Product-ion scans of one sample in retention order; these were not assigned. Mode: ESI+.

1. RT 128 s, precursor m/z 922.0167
MZ|abundance
301.1382|0.323
302.1435|0.063
644.0115|0.042
677.9801|0.030
764.7650|0.020
790.0236|0.031
922.0144|1.000

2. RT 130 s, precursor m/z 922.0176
MZ|abundance
301.1429|0.607
302.1370|0.121
303.1498|0.024
592.0421|0.019
640.8796|0.019
643.8568|0.021
643.9690|0.022
644.0474|0.055
801.7797|0.022
922.0145|1.000

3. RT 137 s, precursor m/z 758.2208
MZ|abundance
167.0541|0.448
225.0386|0.156
239.0925|0.380
299.0613|1.000
300.0670|0.220
301.0573|0.182
355.0709|0.277
359.0294|0.501
415.0386|0.264
429.0520|0.141

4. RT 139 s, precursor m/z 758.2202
MZ|abundance
167.0560|0.482
225.0452|0.401
239.0971|0.395
285.0110|0.175
299.0579|1.000
300.0546|0.264
355.0730|0.238
359.0260|0.607
360.0249|0.177
415.0386|0.240

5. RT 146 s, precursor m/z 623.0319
MZ|abundance
331.9528|0.138
393.9708|0.240
413.9764|0.145
415.9746|0.144
455.9913|0.192
475.9958|0.269
477.9893|0.384
540.0082|1.000
558.0173|0.361
623.0309|0.921

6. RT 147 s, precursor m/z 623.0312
MZ|abundance
393.9722|0.208
413.9761|0.198
415.9713|0.159
455.9860|0.275
475.9930|0.227
477.9884|0.376
540.0062|1.000
541.0112|0.143
558.0148|0.341
623.0322|0.876

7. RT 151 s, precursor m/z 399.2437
MZ|abundance
104.1097|0.185
124.9942|0.074
126.0965|0.076
129.1025|0.082
184.0703|1.000
185.0760|0.075
199.0749|0.103
217.1440|0.168
223.1473|0.073
301.0736|0.082

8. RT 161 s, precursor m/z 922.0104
MZ|abundance
279.0895|0.075
301.0686|0.520
301.1322|0.164
302.0587|0.051
302.0814|0.068
302.1424|0.056
339.1778|0.026
677.9806|0.039
790.0019|0.039
922.0118|1.000

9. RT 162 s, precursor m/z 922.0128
MZ|abundance
298.1367|0.021
301.0716|0.217
301.1380|0.188
302.0731|0.027
303.0457|0.034
303.1401|0.025
451.1992|0.022
643.9819|0.026
677.9877|0.021
922.0117|1.000

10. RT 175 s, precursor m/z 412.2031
MZ|abundance
104.1103|0.163
114.0683|0.095
125.0029|0.136
167.0777|0.060
169.0998|0.066
184.0718|1.000
205.0776|0.077
229.1388|0.108
375.2470|0.053
412.2067|0.100

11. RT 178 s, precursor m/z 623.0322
MZ|abundance
331.9538|0.123
393.9702|0.232
413.9737|0.135
415.9703|0.162
455.9880|0.194
475.9914|0.242
477.9887|0.385
540.0055|1.000
558.0167|0.324
623.0327|0.876

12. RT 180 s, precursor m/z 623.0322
MZ|abundance
331.9548|0.133
393.9697|0.272
413.9752|0.174
415.9740|0.163
455.9843|0.196
475.9925|0.260
477.9896|0.399
540.0057|1.000
558.0169|0.337
623.0310|0.998

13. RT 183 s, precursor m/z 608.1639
MZ|abundance
104.1121|0.061
220.1328|0.047
239.0911|0.046
254.1017|0.049
313.0666|0.133
314.0696|0.078
325.0718|0.054
343.0819|1.000
344.0877|0.224
345.0685|0.063

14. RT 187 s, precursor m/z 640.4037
MZ|abundance
129.1027|0.649
183.1491|0.471
186.1230|1.000
187.1238|0.099
211.1442|0.457
281.1581|0.168
299.1718|0.119
342.2359|0.229
396.2206|0.107
640.3975|0.152

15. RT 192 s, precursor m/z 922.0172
MZ|abundance
301.0804|0.028
301.1385|0.205
302.1472|0.036
337.1966|0.028
405.2490|0.029
515.5684|0.029
598.2327|0.029
734.3608|0.034
789.9619|0.028
922.0126|1.000

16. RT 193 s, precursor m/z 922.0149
MZ|abundance
229.1552|0.032
285.0777|0.046
301.1398|0.135
302.1361|0.027
373.1299|0.027
393.1305|0.025
397.1239|0.028
417.1343|0.029
677.9890|0.029
922.0177|1.000

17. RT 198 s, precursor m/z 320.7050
MZ|abundance
183.1491|0.273
226.0720|0.255
227.1166|0.167
229.0948|0.225
241.0960|1.000
242.0993|0.210
255.1149|0.165
256.0982|0.643
283.1069|0.417
284.0985|0.221

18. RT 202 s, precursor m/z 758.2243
MZ|abundance
167.0546|0.436
225.0426|0.348
239.0970|0.459
299.0583|1.000
300.0568|0.440
341.0187|0.208
355.0658|0.268
359.0294|0.603
360.0221|0.242
429.0883|0.266

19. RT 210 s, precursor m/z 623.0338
MZ|abundance
393.9695|0.201
413.9766|0.142
415.9726|0.163
455.9865|0.179
475.9948|0.222
477.9879|0.383
540.0074|1.000
541.0093|0.123
558.0209|0.304
623.0313|0.835

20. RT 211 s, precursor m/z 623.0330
MZ|abundance
393.9715|0.261
413.9763|0.158
415.9716|0.125
455.9889|0.223
475.9921|0.225
477.9903|0.366
540.0080|1.000
541.0073|0.112
558.0162|0.309
623.0330|0.983

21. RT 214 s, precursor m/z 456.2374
MZ|abundance
104.1072|0.132
184.0727|1.000
185.0777|0.062
201.1653|0.053
222.0892|0.086
241.1178|0.051
256.0894|0.078
312.1178|0.065
340.1624|0.069
343.0851|0.105

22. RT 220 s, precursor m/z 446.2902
MZ|abundance
105.0719|0.136
145.0991|0.183
159.1142|0.158
184.0734|0.176
269.0456|0.139
269.0800|0.468
271.0133|0.125
271.0598|1.000
335.2396|0.187
353.2519|0.141

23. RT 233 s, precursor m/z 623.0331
MZ|abundance
393.9706|0.216
413.9774|0.133
415.9708|0.124
455.9878|0.203
475.9935|0.226
477.9887|0.372
540.0061|0.982
541.0107|0.127
558.0176|0.332
623.0321|1.000

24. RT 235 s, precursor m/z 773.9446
MZ|abundance
126.0223|0.096
355.2606|0.081
462.2659|0.340
463.2697|0.097
480.2759|1.000
481.2797|0.298
482.2775|0.082
498.2869|0.354
499.2900|0.101
516.2979|0.137

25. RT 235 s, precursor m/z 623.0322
MZ|abundance
331.9526|0.120
393.9685|0.234
413.9752|0.141
415.9691|0.127
455.9859|0.173
475.9946|0.214
477.9906|0.369
540.0055|0.940
558.0173|0.337
623.0318|1.000

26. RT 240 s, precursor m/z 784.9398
MZ|abundance
462.2659|0.315
480.2768|1.000
481.2809|0.286
482.2778|0.106
498.2884|0.363
499.2901|0.132
516.2961|0.194
520.2704|0.113
538.2788|0.784
539.2828|0.240

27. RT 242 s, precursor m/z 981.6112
MZ|abundance
126.0228|0.154
337.2521|0.151
355.2631|0.112
412.2834|0.501
413.2872|0.155
430.2947|0.260
462.2663|0.382
480.2767|1.000
481.2798|0.281
498.2859|0.238

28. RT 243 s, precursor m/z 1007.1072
MZ|abundance
412.2835|0.095
462.2682|0.299
480.2773|1.000
481.2806|0.336
482.2773|0.092
498.2879|0.915
499.2918|0.233
516.3012|0.594
517.3001|0.172
538.2755|0.092

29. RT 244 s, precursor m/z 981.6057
MZ|abundance
126.0221|0.186
337.2518|0.135
412.2791|0.156
430.2580|0.117
430.2918|0.133
462.2681|0.412
463.2689|0.150
480.2764|1.000
481.2787|0.279
498.2881|0.304

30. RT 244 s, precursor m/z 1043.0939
MZ|abundance
462.2666|0.189
480.2755|0.923
481.2821|0.284
498.2878|0.803
499.2899|0.229
516.2988|0.599
517.3021|0.190
538.2802|1.000
539.2842|0.298
1031.5908|0.145

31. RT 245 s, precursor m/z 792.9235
MZ|abundance
126.0211|0.139
337.2513|0.123
462.2657|0.384
463.2701|0.123
480.2768|1.000
481.2812|0.316
482.2791|0.107
498.2859|0.276
538.2811|0.229
551.3361|0.107

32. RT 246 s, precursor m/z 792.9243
MZ|abundance
126.0214|0.156
337.2539|0.155
355.2628|0.167
462.2666|0.431
463.2662|0.155
480.2756|1.000
481.2794|0.349
482.2827|0.154
498.2864|0.231
538.2750|0.393

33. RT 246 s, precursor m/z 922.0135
MZ|abundance
126.0203|0.055
283.0596|0.038
462.2737|0.074
463.2888|0.053
480.2297|0.046
480.2818|0.119
481.2772|0.042
677.9571|0.036
789.9839|0.060
922.0177|1.000

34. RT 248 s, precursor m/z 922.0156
MZ|abundance
337.2479|0.057
355.2695|0.056
412.2773|0.080
430.2993|0.110
431.2964|0.048
448.3180|0.048
462.2573|0.066
480.2814|0.130
790.0095|0.045
922.0117|1.000

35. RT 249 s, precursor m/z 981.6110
MZ|abundance
430.2948|0.180
450.2657|1.000
451.2681|0.260
462.2661|0.349
464.2819|0.634
468.2771|0.181
480.2762|0.580
481.2785|0.170
482.2841|0.149
498.2874|0.159

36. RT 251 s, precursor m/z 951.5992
MZ|abundance
325.2502|0.060
337.2494|0.057
412.2829|0.298
413.2869|0.092
430.2935|0.457
431.2962|0.114
450.2651|1.000
451.2691|0.288
452.2636|0.080
468.2787|0.140

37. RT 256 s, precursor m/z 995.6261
MZ|abundance
106.0502|0.111
442.2923|0.243
460.3036|1.000
461.3075|0.323
464.2812|0.699
465.2852|0.158
478.3145|0.410
479.3178|0.141
482.2921|0.132
496.3253|0.270

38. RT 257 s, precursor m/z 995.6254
MZ|abundance
106.0503|0.116
442.2932|0.249
460.3040|1.000
461.3080|0.341
464.2813|0.610
465.2858|0.131
478.3164|0.353
479.3177|0.133
482.2894|0.108
496.3259|0.248

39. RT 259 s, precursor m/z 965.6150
MZ|abundance
339.2638|0.054
428.2795|0.070
446.2875|0.125
464.2816|1.000
465.2853|0.294
466.2833|0.085
480.2768|0.137
481.2788|0.061
482.2899|0.158
483.2915|0.059

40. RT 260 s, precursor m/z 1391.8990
MZ|abundance
428.2778|0.065
446.2883|0.706
447.2922|0.204
448.2957|0.038
464.2991|1.000
465.3026|0.278
466.3073|0.053
927.5956|0.656
928.5989|0.370
929.6014|0.133

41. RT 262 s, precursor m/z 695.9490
MZ|abundance
335.2359|0.153
353.2462|0.208
371.2568|0.093
410.2673|0.167
428.2779|0.331
429.2816|0.088
446.2880|1.000
447.2921|0.298
464.2986|0.201
465.3033|0.070

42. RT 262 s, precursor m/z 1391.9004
MZ|abundance
428.2772|0.144
430.2945|0.145
446.2895|0.881
447.2918|0.260
448.3046|0.182
464.2988|1.000
465.3033|0.304
466.3128|0.273
927.5976|0.350
928.6009|0.165

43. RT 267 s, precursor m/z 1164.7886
MZ|abundance
412.2834|0.066
430.2935|0.523
431.2966|0.145
448.3041|0.494
449.3073|0.149
466.3148|1.000
467.3192|0.293
931.6274|0.328
932.6306|0.193
933.6321|0.063

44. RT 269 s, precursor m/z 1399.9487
MZ|abundance
430.2933|0.539
431.2975|0.170
448.3038|0.499
449.3077|0.177
464.2992|0.091
466.3144|1.000
467.3181|0.341
931.6265|0.303
932.6304|0.215
933.6352|0.079

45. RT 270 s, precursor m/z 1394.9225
MZ|abundance
412.2839|0.063
430.2936|0.487
431.2976|0.129
448.3039|0.489
449.3077|0.123
464.3000|0.180
466.3145|1.000
467.3179|0.260
931.6270|0.279
932.6311|0.156

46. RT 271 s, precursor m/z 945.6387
MZ|abundance
337.2517|0.205
412.2840|0.243
426.2980|0.276
430.2943|0.661
444.3087|1.000
445.3123|0.296
448.3040|0.199
462.3189|0.271
464.2807|0.792
465.2829|0.193

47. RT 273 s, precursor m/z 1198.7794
MZ|abundance
430.2914|0.418
448.3036|0.397
464.2809|1.000
465.2854|0.304
466.3139|0.881
467.3179|0.289
482.2906|0.688
500.3027|0.366
965.6179|0.451
966.6194|0.279

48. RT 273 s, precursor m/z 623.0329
MZ|abundance
393.9704|0.210
413.9763|0.133
415.9698|0.136
455.9841|0.188
475.9910|0.231
477.9897|0.336
540.0052|1.000
541.0124|0.108
558.0165|0.315
623.0316|0.944

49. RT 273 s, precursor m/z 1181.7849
MZ|abundance
430.2939|0.452
448.3044|0.437
464.2822|0.438
465.2848|0.142
466.3148|1.000
467.3182|0.295
482.2928|0.286
500.3024|0.148
931.6267|0.211
965.6146|0.259

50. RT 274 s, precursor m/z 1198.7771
MZ|abundance
430.2939|0.459
448.3037|0.485
464.2800|0.945
465.2839|0.294
466.3151|1.000
467.3165|0.278
482.2932|0.644
500.3039|0.353
965.6143|0.358
966.6187|0.225

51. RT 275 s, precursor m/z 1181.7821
MZ|abundance
430.2935|0.458
432.3102|0.215
448.3041|0.465
464.2802|0.981
465.2847|0.276
466.3150|1.000
467.3169|0.283
482.2906|0.667
483.2917|0.195
500.3033|0.393

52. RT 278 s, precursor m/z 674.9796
MZ|abundance
158.0811|0.055
337.2530|0.056
339.2657|0.176
340.2701|0.067
414.2983|1.000
415.3009|0.326
416.3020|0.058
432.3104|0.193
433.3117|0.065
464.3124|0.086

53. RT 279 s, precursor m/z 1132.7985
MZ|abundance
414.2978|0.160
430.2931|1.000
431.2958|0.328
432.3060|0.187
448.3037|0.470
449.3061|0.135
450.3172|0.102
464.2809|0.059
466.3150|0.343
467.3172|0.102

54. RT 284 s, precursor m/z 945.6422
MZ|abundance
337.2517|0.311
412.2816|0.270
426.2984|0.401
430.2934|0.713
431.2957|0.195
444.3086|1.000
445.3127|0.293
448.3039|0.181
462.3196|0.224
464.2835|0.187

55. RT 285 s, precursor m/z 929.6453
MZ|abundance
337.2513|0.333
355.2608|0.197
412.2828|0.329
414.2967|0.218
426.2982|0.359
430.2929|1.000
431.2957|0.264
444.3093|0.861
445.3112|0.250
448.3018|0.305

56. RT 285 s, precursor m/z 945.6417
MZ|abundance
337.2498|0.116
412.2821|0.123
414.2961|0.164
430.2929|0.482
431.2966|0.147
444.3108|0.150
448.3045|0.180
464.2808|1.000
465.2873|0.223
470.2884|0.091

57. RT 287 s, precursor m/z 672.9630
MZ|abundance
337.2506|0.174
339.2646|0.224
355.2623|0.249
412.2827|0.144
414.2983|1.000
415.3008|0.256
430.2928|0.758
431.2929|0.222
432.3071|0.263
448.2976|0.218

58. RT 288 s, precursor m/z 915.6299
MZ|abundance
337.2522|0.163
355.2617|0.094
412.2825|0.323
413.2833|0.091
414.2982|0.345
430.2931|1.000
431.2977|0.297
432.3067|0.161
448.3038|0.295
466.3119|0.097

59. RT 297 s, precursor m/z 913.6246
MZ|abundance
158.0809|0.156
337.2506|0.279
412.2834|1.000
413.2874|0.279
414.2978|0.161
428.3135|0.258
430.2935|0.532
431.2976|0.141
446.3232|0.122
448.3034|0.200

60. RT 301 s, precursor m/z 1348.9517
MZ|abundance
414.2981|0.572
415.3014|0.165
432.3087|1.000
433.3123|0.286
434.3157|0.046
450.3190|0.855
451.3225|0.249
899.6357|0.437
900.6392|0.262
901.6420|0.079

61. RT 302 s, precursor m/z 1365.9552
MZ|abundance
414.2982|0.431
415.3020|0.134
432.3089|0.866
433.3121|0.267
450.3193|1.000
451.3235|0.319
472.3018|0.782
473.3034|0.112
899.6365|0.290
900.6401|0.183

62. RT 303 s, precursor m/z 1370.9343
MZ|abundance
414.2978|0.065
432.3084|0.111
433.3109|0.053
450.3194|0.137
451.3236|0.070
472.3015|1.000
473.3041|0.269
474.3080|0.045
921.6195|0.119
922.6234|0.070

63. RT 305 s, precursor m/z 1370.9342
MZ|abundance
414.2971|0.136
415.2993|0.061
432.3078|0.215
433.3111|0.112
450.3181|0.193
451.3217|0.086
470.2856|0.155
472.3012|1.000
473.3043|0.269
921.6195|0.089

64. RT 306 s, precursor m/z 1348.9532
MZ|abundance
414.2986|0.619
415.3019|0.178
430.2928|0.058
432.3087|1.000
433.3119|0.305
448.3051|0.073
450.3197|0.776
451.3228|0.229
899.6364|0.156
900.6422|0.091

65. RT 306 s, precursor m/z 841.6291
MZ|abundance
158.0800|0.042
321.2542|0.041
339.2668|0.129
412.2801|0.092
414.2979|1.000
415.3019|0.258
416.3058|0.042
430.2928|0.079
432.3083|0.227
433.3154|0.078

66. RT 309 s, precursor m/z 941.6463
MZ|abundance
158.0821|0.031
321.2544|0.033
339.2661|0.096
414.2982|1.000
415.3013|0.281
416.3031|0.045
432.3091|0.241
433.3123|0.058
472.3050|0.080
488.2997|0.027

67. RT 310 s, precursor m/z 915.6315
MZ|abundance
339.2658|0.087
412.2824|0.158
414.2976|1.000
415.3026|0.291
428.3134|0.093
430.2926|0.500
431.2965|0.141
432.3080|0.337
433.3114|0.087
448.3031|0.120

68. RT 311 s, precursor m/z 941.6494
MZ|abundance
339.2693|0.112
414.2973|1.000
415.3015|0.295
430.2935|0.221
431.2991|0.062
432.3096|0.262
433.3132|0.090
472.3035|0.455
473.3091|0.118
488.2966|0.097

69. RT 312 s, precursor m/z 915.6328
MZ|abundance
337.2509|0.083
339.2668|0.069
412.2817|0.189
414.2982|1.000
415.3001|0.263
430.2940|0.538
431.2964|0.161
432.3073|0.301
433.3117|0.085
448.3041|0.134

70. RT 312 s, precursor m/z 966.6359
MZ|abundance
339.2658|0.064
414.2986|1.000
415.3019|0.260
416.3062|0.045
432.3094|0.337
433.3120|0.102
450.3214|0.053
463.2873|0.089
481.2968|0.137
482.3004|0.049

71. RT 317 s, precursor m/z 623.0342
MZ|abundance
393.9710|0.199
409.3450|0.208
413.9782|0.152
415.9697|0.160
455.9866|0.227
475.9960|0.244
477.9911|0.405
540.0051|1.000
558.0173|0.328
623.0319|0.943

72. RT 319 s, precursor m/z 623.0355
MZ|abundance
393.9704|0.192
413.9753|0.132
415.9688|0.149
455.9886|0.164
475.9947|0.193
477.9892|0.409
540.0048|1.000
541.0118|0.126
558.0135|0.303
623.0311|0.884

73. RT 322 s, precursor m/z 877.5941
MZ|abundance
335.2334|0.052
353.2464|0.076
410.2648|0.042
414.2996|0.186
415.3028|0.050
428.2765|1.000
429.2795|0.271
430.2848|0.049
432.3051|0.051
450.2565|0.050

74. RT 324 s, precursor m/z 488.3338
MZ|abundance
159.1149|0.025
173.1312|0.026
184.0698|0.043
187.1426|0.030
201.1642|0.041
215.1780|0.041
321.2589|0.051
339.2703|0.035
431.2137|0.063
486.3173|1.000

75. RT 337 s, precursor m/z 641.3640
MZ|abundance
140.0711|0.149
165.0921|1.000
184.0741|0.381
188.0891|0.463
294.0740|0.128
337.2710|0.791
338.2677|0.217
538.2896|0.172
556.3027|0.130
641.3734|0.268

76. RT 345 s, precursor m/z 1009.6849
MZ|abundance
104.1078|0.110
184.0728|0.251
502.3293|0.044
520.3370|1.000
521.3402|0.289
522.3463|0.047
542.3196|0.056

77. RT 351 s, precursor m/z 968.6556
MZ|abundance
104.1074|0.126
184.0733|0.364
185.0755|0.022
459.2492|0.043
502.3299|0.051
518.3211|0.148
519.3246|0.046
520.3377|1.000
521.3420|0.258
522.3468|0.060

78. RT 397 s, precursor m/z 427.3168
MZ|abundance
149.1376|0.111
175.1424|0.147
177.1641|0.146
179.1031|0.098
184.0725|1.000
199.1444|0.094
205.1195|0.193
206.1109|0.105
209.1159|0.080
427.3168|0.430

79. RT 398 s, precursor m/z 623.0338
MZ|abundance
184.0731|0.353
393.9735|0.239
413.9735|0.154
455.9859|0.182
475.9891|0.233
477.9900|0.440
540.0013|1.000
541.0103|0.133
558.0171|0.359
623.0338|0.820

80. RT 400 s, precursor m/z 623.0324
MZ|abundance
165.0902|0.139
184.0723|0.580
331.9502|0.132
393.9672|0.241
455.9842|0.173
475.9933|0.237
477.9913|0.324
540.0070|1.000
558.0117|0.319
623.0325|0.958

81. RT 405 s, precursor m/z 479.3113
MZ|abundance
105.0671|0.023
109.1034|0.031
124.0732|0.024
165.0882|0.043
184.0732|0.327
185.0800|0.023
310.3019|0.033
339.2876|0.036
477.3213|0.032
479.3101|1.000

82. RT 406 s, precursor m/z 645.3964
MZ|abundance
184.0727|0.332
199.0194|0.169
286.9915|0.024
461.3210|0.038
465.2388|0.029
469.3642|1.000
470.3658|0.356
471.3753|0.054
585.3192|0.039
645.3909|0.120

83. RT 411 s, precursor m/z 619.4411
MZ|abundance
165.0918|0.402
184.0732|0.142
393.9670|0.071
413.9785|0.052
455.9864|0.062
475.9918|0.068
477.9917|0.141
540.0056|0.362
558.0173|0.119
619.4389|1.000

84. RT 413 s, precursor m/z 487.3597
MZ|abundance
125.0005|0.005
163.1535|0.007
175.1491|0.006
184.0733|0.076
185.0706|0.007
305.1529|0.010
469.3199|0.006
485.3189|0.007
487.3584|1.000

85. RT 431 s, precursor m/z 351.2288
MZ|abundance
98.9865|0.042
124.9955|0.145
184.0725|1.000
185.0806|0.078
191.1814|0.042
221.1145|0.126
264.2670|0.592
265.2606|0.052
303.2769|0.037
349.1989|0.056

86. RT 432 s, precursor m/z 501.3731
MZ|abundance
109.1016|0.009
164.1096|0.010
184.0715|0.151
185.0731|0.023
215.1804|0.011
264.2679|0.017
305.1690|0.016
498.3674|0.012
499.3171|0.030
501.3741|1.000

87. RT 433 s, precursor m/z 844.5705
MZ|abundance
146.9820|0.047
184.0733|0.848
185.0778|0.043
661.5029|1.000
662.5009|0.418
663.4949|0.076
785.4949|0.668
786.4974|0.246
787.5041|0.067
844.5706|0.428

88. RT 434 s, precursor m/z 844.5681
MZ|abundance
184.0729|0.612
659.4817|0.091
661.5006|1.000
662.5057|0.435
663.5078|0.104
783.4832|0.071
785.4953|0.712
786.4988|0.314
787.4949|0.078
844.5705|0.494

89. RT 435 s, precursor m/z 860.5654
MZ|abundance
184.0732|0.521
675.5182|1.000
676.5206|0.407
677.4962|0.604
799.5098|0.662
800.5140|0.336
801.4899|0.734
802.4946|0.318
858.5817|0.498
860.5643|0.515

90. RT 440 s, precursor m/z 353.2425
MZ|abundance
104.0930|0.042
124.9998|0.183
133.1036|0.041
184.0730|1.000
185.0765|0.097
247.2273|0.040
264.2615|0.315
265.2364|0.044
265.2697|0.101
310.2741|0.040

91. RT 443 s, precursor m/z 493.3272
MZ|abundance
104.1080|0.081
125.0039|0.051
145.1030|0.043
177.0887|0.063
184.0743|1.000
185.0749|0.066
473.3634|0.050
491.3192|0.074
491.3687|0.061
493.3274|0.685

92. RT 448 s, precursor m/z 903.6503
MZ|abundance
184.0737|0.441
185.0777|0.025
412.2875|0.020
430.2948|0.032
461.2614|0.027
463.3165|1.000
464.3193|0.359
465.3223|0.102
481.3287|0.085
504.3495|0.041

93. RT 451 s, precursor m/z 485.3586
MZ|abundance
95.0880|0.020
184.0730|0.117
193.0756|0.027
223.1380|0.027
243.0149|0.022
413.2648|0.031
482.3713|0.042
483.2787|0.020
483.3664|0.020
485.3593|1.000

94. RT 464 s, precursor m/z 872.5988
MZ|abundance
184.0731|1.000
185.0740|0.070
621.4852|0.067
689.5339|0.471
690.5372|0.228
745.4812|0.064
804.5531|0.083
813.5240|0.336
814.5264|0.172
872.6024|0.292

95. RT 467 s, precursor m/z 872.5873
MZ|abundance
146.9786|0.073
184.0726|1.000
621.4831|0.122
687.5179|0.060
689.5311|0.400
690.5379|0.129
745.4865|0.075
804.5596|0.123
813.5224|0.240
814.5305|0.119

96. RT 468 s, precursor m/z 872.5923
MZ|abundance
146.9830|0.130
184.0722|1.000
621.4833|0.129
689.5338|0.415
690.5321|0.171
745.4763|0.116
804.5479|0.129
813.5295|0.293
814.5291|0.127
872.5982|0.226

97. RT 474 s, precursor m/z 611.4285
MZ|abundance
146.9789|0.024
184.0469|0.025
184.0662|0.051
201.0737|0.109
204.0867|0.031
243.1203|0.016
264.2650|0.069
284.2984|0.016
609.3615|0.027
611.4291|1.000

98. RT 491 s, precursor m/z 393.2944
MZ|abundance
149.0221|0.680
150.0325|0.055
151.0287|0.044
157.1006|0.025
184.0779|0.055
281.1636|0.120
282.1713|0.033
391.1409|0.027
391.3113|0.032
393.2935|1.000

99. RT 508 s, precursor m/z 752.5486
MZ|abundance
146.9805|0.067
184.0730|1.000
185.0799|0.047
389.3062|0.070
470.2867|0.212
471.2912|0.048
570.5201|0.069
611.5458|0.030
694.5143|0.044
752.5449|0.155

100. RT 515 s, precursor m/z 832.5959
MZ|abundance
146.9827|0.136
184.0227|0.029
184.0727|1.000
185.0736|0.051
647.5010|0.116
648.5057|0.050
771.4963|0.059
772.4885|0.040
830.5626|0.048
832.6071|0.042

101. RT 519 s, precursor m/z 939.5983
MZ|abundance
146.9808|0.114
184.0761|0.074
743.4375|0.052
802.5315|0.063
803.5387|0.070
804.5493|0.069
806.5356|0.047
812.5154|0.080
937.5811|0.077
939.6026|1.000

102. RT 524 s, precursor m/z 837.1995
MZ|abundance
146.9808|0.075
167.0544|0.069
184.0728|0.417
239.0926|0.099
299.0602|0.123
300.0555|0.068
355.0691|0.114
356.0678|0.100
357.0666|0.094
837.1976|1.000

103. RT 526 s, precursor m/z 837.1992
MZ|abundance
184.0725|0.296
225.0416|0.039
239.0934|0.078
299.0599|0.099
300.0617|0.069
301.0576|0.051
355.0715|0.101
356.0721|0.102
357.0669|0.110
837.1976|1.000

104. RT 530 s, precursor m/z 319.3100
MZ|abundance
109.0743|0.176
110.0767|0.038
122.0854|0.067
178.1426|0.035
218.1930|0.034
272.2548|0.028
304.2649|0.032
304.2891|0.032
317.1149|0.049
319.3078|1.000

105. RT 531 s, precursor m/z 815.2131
MZ|abundance
146.9829|0.170
167.0554|0.259
184.0733|1.000
225.0422|0.191
239.0926|0.470
299.0592|0.605
300.0585|0.166
355.0672|0.560
356.0705|0.214
359.0242|0.258

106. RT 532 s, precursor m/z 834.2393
MZ|abundance
167.0546|0.190
184.0728|1.000
225.0428|0.169
239.0936|0.437
299.0589|0.597
300.0601|0.186
355.0681|0.764
356.0672|0.329
357.0669|0.171
359.0261|0.182

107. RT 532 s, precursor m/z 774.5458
MZ|abundance
120.9658|0.099
146.9820|0.111
164.0091|0.207
184.0722|1.000
593.4505|0.130
633.5157|0.097
717.4402|0.073
731.5004|0.153
732.4971|0.064
774.5475|0.113

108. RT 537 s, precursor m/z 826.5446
MZ|abundance
146.9829|0.240
184.0735|1.000
641.5109|0.229
642.5172|0.104
643.4685|0.205
644.4865|0.087
765.4981|0.161
767.4540|0.086
824.5803|0.089
826.5407|0.106

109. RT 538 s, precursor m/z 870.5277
MZ|abundance
146.9807|0.777
184.0783|0.444
597.4896|0.239
619.4700|0.995
620.4720|0.727
743.4720|0.507
744.4615|0.333
802.5383|1.000
803.5518|0.598
804.5300|0.223

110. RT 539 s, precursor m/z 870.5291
MZ|abundance
146.9827|1.000
184.0741|0.410
597.4921|0.180
619.4720|0.846
620.4694|0.280
743.4711|0.549
744.4597|0.270
802.5394|0.920
803.5466|0.391
804.5525|0.181

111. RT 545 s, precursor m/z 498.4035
MZ|abundance
176.0858|0.031
190.0982|0.078
191.1048|0.292
192.1126|0.058
204.1145|0.027
220.1057|0.030
467.3514|0.031
470.4093|0.334
471.4155|0.114
498.4036|1.000

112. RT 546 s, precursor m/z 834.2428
MZ|abundance
167.0546|0.182
184.0730|1.000
225.0408|0.152
239.0949|0.334
299.0598|0.386
355.0688|0.488
356.0677|0.177
357.0652|0.126
359.0289|0.161
415.0348|0.111

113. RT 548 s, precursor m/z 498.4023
MZ|abundance
188.1147|0.038
190.0924|0.049
191.1052|0.275
192.1098|0.078
204.1108|0.040
219.1008|0.028
220.1113|0.038
470.4070|0.338
471.4102|0.124
498.4032|1.000

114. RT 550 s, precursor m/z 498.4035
MZ|abundance
176.0764|0.034
188.1177|0.047
190.0963|0.066
191.1043|0.257
192.1183|0.041
220.1064|0.038
470.3597|0.078
470.4111|0.354
471.4149|0.122
498.4040|1.000

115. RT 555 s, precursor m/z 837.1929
MZ|abundance
184.0708|1.000
185.0721|0.162
186.0747|0.042
239.0915|0.044
301.0647|0.032
357.0715|0.036
359.0281|0.025
774.5244|0.030
835.6025|0.027
837.1919|0.372

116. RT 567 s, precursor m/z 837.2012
MZ|abundance
146.9822|0.031
184.0736|1.000
185.0766|0.068
239.0981|0.061
299.0621|0.082
300.0651|0.042
355.0682|0.095
356.0763|0.041
357.0695|0.052
837.1989|0.401

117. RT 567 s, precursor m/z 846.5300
MZ|abundance
146.9809|1.000
184.0744|0.776
573.4841|0.314
595.4715|0.676
596.4697|0.218
719.4643|0.539
720.4630|0.210
778.5385|0.845
779.4922|0.154
779.5420|0.461

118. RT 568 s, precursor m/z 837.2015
MZ|abundance
146.9821|0.088
184.0733|1.000
239.0963|0.101
240.0914|0.065
299.0598|0.102
301.0622|0.052
355.0677|0.077
356.0680|0.096
357.0714|0.102
837.1998|0.497

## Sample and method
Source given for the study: animalia
Instrument: maXis
Preparation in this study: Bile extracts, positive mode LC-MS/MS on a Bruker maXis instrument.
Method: positive mode LC-MS/MS, maXis
Material: bile
Title: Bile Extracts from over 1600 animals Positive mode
